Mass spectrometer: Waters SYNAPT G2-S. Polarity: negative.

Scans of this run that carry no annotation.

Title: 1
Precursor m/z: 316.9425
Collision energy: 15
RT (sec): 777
│ Ion m/z │ Relative intensity │
│ 112.987 │ 100 │
│ 113.145 │ 78 │
│ 151.002 │ 42 │
│ 158.010 │ 53 │
│ 200.031 │ 75 │

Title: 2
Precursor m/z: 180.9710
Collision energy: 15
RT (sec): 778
│ Ion m/z │ Relative intensity │
│ 55.322 │ 100 │
│ 108.045 │ 72 │

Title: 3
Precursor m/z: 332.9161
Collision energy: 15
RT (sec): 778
│ Ion m/z │ Relative intensity │
│ 104.929 │ 46 │
│ 112.985 │ 100 │
│ 129.978 │ 64 │
│ 273.145 │ 36 │

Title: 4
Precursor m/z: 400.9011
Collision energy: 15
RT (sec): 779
│ Ion m/z │ Relative intensity │
│ 112.985 │ 100 │
│ 113.993 │ 12 │
│ 116.031 │ 17 │
│ 131.053 │ 22 │
│ 209.077 │ 12 │
│ 218.003 │ 19 │
│ 372.114 │ 15 │

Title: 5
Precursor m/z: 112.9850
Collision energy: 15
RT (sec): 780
│ Ion m/z │ Relative intensity │
│ 51.490 │ 45 │
│ 68.726 │ 42 │
│ 68.798 │ 23 │
│ 74.571 │ 39 │
│ 75.053 │ 55 │
│ 84.845 │ 100 │
│ 85.239 │ 48 │
│ 87.588 │ 37 │
│ 104.780 │ 58 │
│ 105.914 │ 55 │

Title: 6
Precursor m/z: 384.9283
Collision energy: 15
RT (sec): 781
│ Ion m/z │ Relative intensity │
│ 112.984 │ 100 │
│ 118.925 │ 13 │
│ 123.042 │ 8 │
│ 126.050 │ 27 │
│ 309.166 │ 21 │
│ 329.073 │ 8 │
│ 367.995 │ 15 │

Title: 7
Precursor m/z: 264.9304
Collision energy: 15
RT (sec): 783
│ Ion m/z │ Relative intensity │
│ 112.985 │ 100 │
│ 125.060 │ 35 │
│ 158.075 │ 30 │
│ 165.101 │ 35 │
│ 217.950 │ 37 │
│ 226.129 │ 28 │
│ 249.976 │ 35 │
│ 252.089 │ 37 │

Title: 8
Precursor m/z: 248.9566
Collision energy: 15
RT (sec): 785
│ Ion m/z │ Relative intensity │
│ 57.016 │ 64 │
│ 104.144 │ 74 │
│ 109.923 │ 18 │
│ 110.133 │ 37 │
│ 116.002 │ 100 │
│ 120.852 │ 23 │
│ 123.939 │ 21 │
│ 135.061 │ 22 │
│ 185.003 │ 21 │
│ 186.968 │ 34 │
│ 199.873 │ 71 │
│ 204.975 │ 39 │
│ 206.185 │ 27 │
│ 220.945 │ 26 │
│ 223.279 │ 29 │
│ 236.100 │ 35 │
│ 239.865 │ 29 │
│ 241.031 │ 55 │

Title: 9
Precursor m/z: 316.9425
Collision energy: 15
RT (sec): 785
│ Ion m/z │ Relative intensity │
│ 112.987 │ 100 │
│ 179.050 │ 20 │
│ 292.120 │ 14 │

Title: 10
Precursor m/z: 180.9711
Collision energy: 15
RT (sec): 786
│ Ion m/z │ Relative intensity │
│ 56.675 │ 62 │
│ 90.008 │ 100 │
│ 119.052 │ 34 │
│ 156.011 │ 29 │

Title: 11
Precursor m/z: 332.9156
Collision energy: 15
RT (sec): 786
│ Ion m/z │ Relative intensity │
│ 84.021 │ 60 │
│ 96.960 │ 74 │
│ 112.985 │ 88 │
│ 113.061 │ 100 │
│ 116.931 │ 43 │
│ 120.039 │ 55 │
│ 184.013 │ 36 │
│ 203.847 │ 79 │
│ 204.841 │ 38 │
│ 215.840 │ 38 │
│ 235.048 │ 40 │
│ 247.094 │ 36 │

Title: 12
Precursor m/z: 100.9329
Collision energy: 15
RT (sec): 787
│ Ion m/z │ Relative intensity │
│ 85.928 │ 100 │

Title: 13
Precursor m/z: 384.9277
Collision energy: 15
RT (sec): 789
│ Ion m/z │ Relative intensity │
│ 112.984 │ 100 │
│ 167.032 │ 50 │
│ 181.045 │ 23 │
│ 243.118 │ 21 │
│ 295.073 │ 20 │

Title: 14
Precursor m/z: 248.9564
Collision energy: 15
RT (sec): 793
│ Ion m/z │ Relative intensity │
│ 51.978 │ 63 │
│ 56.909 │ 35 │
│ 59.073 │ 30 │
│ 60.968 │ 41 │
│ 61.940 │ 61 │
│ 77.971 │ 35 │
│ 79.993 │ 74 │
│ 81.869 │ 52 │
│ 87.980 │ 43 │
│ 96.958 │ 63 │
│ 111.993 │ 91 │
│ 113.879 │ 100 │
│ 118.056 │ 39 │
│ 121.906 │ 33 │
│ 133.011 │ 74 │
│ 177.892 │ 33 │
│ 187.892 │ 70 │
│ 189.046 │ 43 │
│ 191.804 │ 43 │
│ 218.245 │ 33 │
│ 222.789 │ 39 │
│ 235.211 │ 59 │
│ 240.161 │ 33 │

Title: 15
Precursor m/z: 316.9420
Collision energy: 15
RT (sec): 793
│ Ion m/z │ Relative intensity │
│ 85.028 │ 37 │
│ 112.985 │ 100 │
│ 159.041 │ 10 │
│ 251.048 │ 38 │
│ 278.086 │ 21 │
│ 298.796 │ 20 │

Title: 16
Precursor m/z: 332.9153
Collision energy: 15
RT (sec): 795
│ Ion m/z │ Relative intensity │
│ 61.989 │ 100 │
│ 72.011 │ 95 │
│ 112.987 │ 89 │
│ 114.931 │ 84 │
│ 180.965 │ 41 │
│ 223.992 │ 61 │
│ 257.057 │ 34 │
│ 261.004 │ 59 │
│ 265.047 │ 52 │
│ 319.082 │ 45 │

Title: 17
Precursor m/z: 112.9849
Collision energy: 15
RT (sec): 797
│ Ion m/z │ Relative intensity │
│ 61.173 │ 100 │
│ 82.505 │ 50 │
│ 89.841 │ 71 │

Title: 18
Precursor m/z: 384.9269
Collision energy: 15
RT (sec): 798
│ Ion m/z │ Relative intensity │
│ 68.882 │ 61 │
│ 84.990 │ 67 │
│ 112.985 │ 100 │
│ 131.043 │ 25 │
│ 176.974 │ 23 │
│ 235.992 │ 44 │
│ 281.086 │ 23 │
│ 336.272 │ 44 │
│ 367.966 │ 47 │

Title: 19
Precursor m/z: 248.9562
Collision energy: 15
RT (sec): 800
│ Ion m/z │ Relative intensity │
│ 56.025 │ 15 │
│ 56.912 │ 22 │
│ 62.065 │ 14 │
│ 70.064 │ 46 │
│ 77.083 │ 15 │
│ 79.110 │ 19 │
│ 89.094 │ 22 │
│ 89.936 │ 26 │
│ 91.989 │ 98 │
│ 94.041 │ 15 │
│ 100.079 │ 22 │
│ 107.137 │ 35 │
│ 112.983 │ 34 │
│ 113.028 │ 15 │
│ 126.891 │ 13 │
│ 129.847 │ 54 │
│ 130.076 │ 53 │
│ 132.964 │ 15 │
│ 152.810 │ 26 │
│ 159.988 │ 14 │
│ 178.006 │ 16 │
│ 184.068 │ 34 │
│ 184.146 │ 18 │
│ 195.166 │ 100 │
│ 205.899 │ 28 │
│ 207.111 │ 37 │
│ 208.992 │ 16 │
│ 214.029 │ 28 │
│ 214.881 │ 14 │
│ 221.832 │ 14 │
│ 222.923 │ 22 │
│ 224.096 │ 15 │
│ 230.978 │ 29 │
│ 232.143 │ 19 │
│ 244.993 │ 14 │
│ 245.142 │ 16 │

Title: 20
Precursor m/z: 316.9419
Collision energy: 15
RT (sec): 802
│ Ion m/z │ Relative intensity │
│ 98.878 │ 8 │
│ 112.984 │ 100 │
│ 207.069 │ 7 │
│ 235.010 │ 7 │
│ 256.031 │ 9 │

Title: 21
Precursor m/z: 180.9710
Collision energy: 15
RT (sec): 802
│ Ion m/z │ Relative intensity │
│ 119.050 │ 100 │

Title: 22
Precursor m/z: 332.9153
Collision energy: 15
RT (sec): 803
│ Ion m/z │ Relative intensity │
│ 113.989 │ 59 │
│ 155.054 │ 85 │
│ 165.946 │ 63 │
│ 226.099 │ 100 │
│ 236.030 │ 61 │
│ 237.078 │ 51 │
│ 265.044 │ 37 │
│ 271.023 │ 63 │
│ 275.160 │ 68 │
│ 291.149 │ 83 │

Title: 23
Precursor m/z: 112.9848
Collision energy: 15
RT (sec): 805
│ Ion m/z │ Relative intensity │
│ 57.041 │ 23 │
│ 64.997 │ 26 │
│ 67.966 │ 41 │
│ 76.955 │ 34 │
│ 97.955 │ 20 │
│ 98.034 │ 39 │
│ 98.955 │ 20 │
│ 100.981 │ 100 │
│ 106.113 │ 61 │
│ 106.872 │ 27 │

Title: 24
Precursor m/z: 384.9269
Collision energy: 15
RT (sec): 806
│ Ion m/z │ Relative intensity │
│ 86.977 │ 32 │
│ 101.022 │ 35 │
│ 109.941 │ 26 │
│ 112.983 │ 44 │
│ 123.023 │ 21 │
│ 140.145 │ 19 │
│ 148.901 │ 30 │
│ 150.914 │ 50 │
│ 155.918 │ 48 │
│ 164.983 │ 44 │
│ 165.912 │ 20 │
│ 166.905 │ 73 │
│ 173.864 │ 40 │
│ 182.882 │ 25 │
│ 193.221 │ 20 │
│ 196.016 │ 22 │
│ 196.861 │ 46 │
│ 198.912 │ 64 │
│ 205.850 │ 23 │
│ 206.849 │ 100 │
│ 212.841 │ 21 │
│ 218.832 │ 58 │
│ 223.847 │ 35 │
│ 231.085 │ 23 │
│ 231.928 │ 19 │
│ 234.827 │ 44 │
│ 236.843 │ 24 │
│ 252.836 │ 40 │
│ 263.050 │ 24 │
│ 267.840 │ 18 │
│ 281.194 │ 29 │
│ 293.834 │ 33 │
│ 296.839 │ 41 │
│ 310.752 │ 27 │
│ 334.722 │ 18 │
│ 370.751 │ 19 │

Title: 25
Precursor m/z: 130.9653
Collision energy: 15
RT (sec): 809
│ Ion m/z │ Relative intensity │
│ 69.769 │ 100 │

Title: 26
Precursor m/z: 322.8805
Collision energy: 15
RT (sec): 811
│ Ion m/z │ Relative intensity │
│ 86.977 │ 17 │
│ 99.927 │ 18 │
│ 101.924 │ 18 │
│ 102.950 │ 15 │
│ 108.934 │ 19 │
│ 117.934 │ 20 │
│ 130.924 │ 17 │
│ 132.927 │ 34 │
│ 135.098 │ 29 │
│ 141.865 │ 16 │
│ 143.876 │ 18 │
│ 146.870 │ 14 │
│ 147.945 │ 14 │
│ 150.913 │ 18 │
│ 164.924 │ 18 │
│ 167.860 │ 27 │
│ 168.856 │ 15 │
│ 169.860 │ 20 │
│ 170.872 │ 40 │
│ 170.892 │ 29 │
│ 174.955 │ 48 │
│ 178.947 │ 45 │
│ 183.010 │ 100 │
│ 186.855 │ 15 │
│ 187.866 │ 15 │
│ 190.875 │ 57 │
│ 197.024 │ 14 │
│ 197.031 │ 23 │
│ 216.834 │ 15 │
│ 217.879 │ 14 │
│ 226.825 │ 22 │
│ 232.829 │ 35 │
│ 234.765 │ 16 │
│ 236.863 │ 19 │
│ 255.184 │ 14 │
│ 267.025 │ 31 │

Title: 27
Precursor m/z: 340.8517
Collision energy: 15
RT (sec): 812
│ Ion m/z │ Relative intensity │
│ 102.933 │ 100 │
│ 104.929 │ 82 │
│ 129.939 │ 78 │
│ 130.966 │ 38 │
│ 138.908 │ 69 │
│ 147.956 │ 47 │
│ 148.899 │ 64 │
│ 148.915 │ 33 │
│ 148.968 │ 62 │
│ 155.986 │ 49 │
│ 160.892 │ 60 │
│ 167.965 │ 44 │
│ 172.953 │ 76 │
│ 183.867 │ 56 │
│ 190.050 │ 33 │
│ 190.855 │ 44 │
│ 194.839 │ 42 │
│ 206.933 │ 64 │
│ 207.830 │ 58 │
│ 216.223 │ 62 │
│ 219.853 │ 51 │
│ 221.855 │ 67 │
│ 234.832 │ 42 │
│ 235.848 │ 60 │
│ 236.844 │ 33 │
│ 251.864 │ 42 │
│ 276.897 │ 38 │
│ 295.732 │ 47 │

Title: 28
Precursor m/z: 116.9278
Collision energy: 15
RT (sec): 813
│ Ion m/z │ Relative intensity │
│ 68.076 │ 9 │
│ 70.921 │ 12 │
│ 99.926 │ 75 │
│ 99.995 │ 8 │
│ 100.925 │ 68 │
│ 116.926 │ 100 │

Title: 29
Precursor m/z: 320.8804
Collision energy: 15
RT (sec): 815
│ Ion m/z │ Relative intensity │
│ 96.960 │ 64 │
│ 97.931 │ 100 │
│ 99.927 │ 79 │
│ 100.926 │ 83 │
│ 119.906 │ 38 │
│ 121.906 │ 45 │
│ 159.888 │ 96 │
│ 187.848 │ 43 │
│ 192.826 │ 47 │
│ 199.850 │ 34 │
│ 207.966 │ 40 │
│ 215.872 │ 34 │
│ 217.859 │ 32 │
│ 238.826 │ 34 │
│ 248.820 │ 32 │
│ 257.798 │ 38 │
│ 287.770 │ 43 │
│ 288.772 │ 55 │

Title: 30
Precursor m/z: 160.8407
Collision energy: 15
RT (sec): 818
│ Ion m/z │ Relative intensity │
│ 78.230 │ 100 │
│ 144.897 │ 66 │
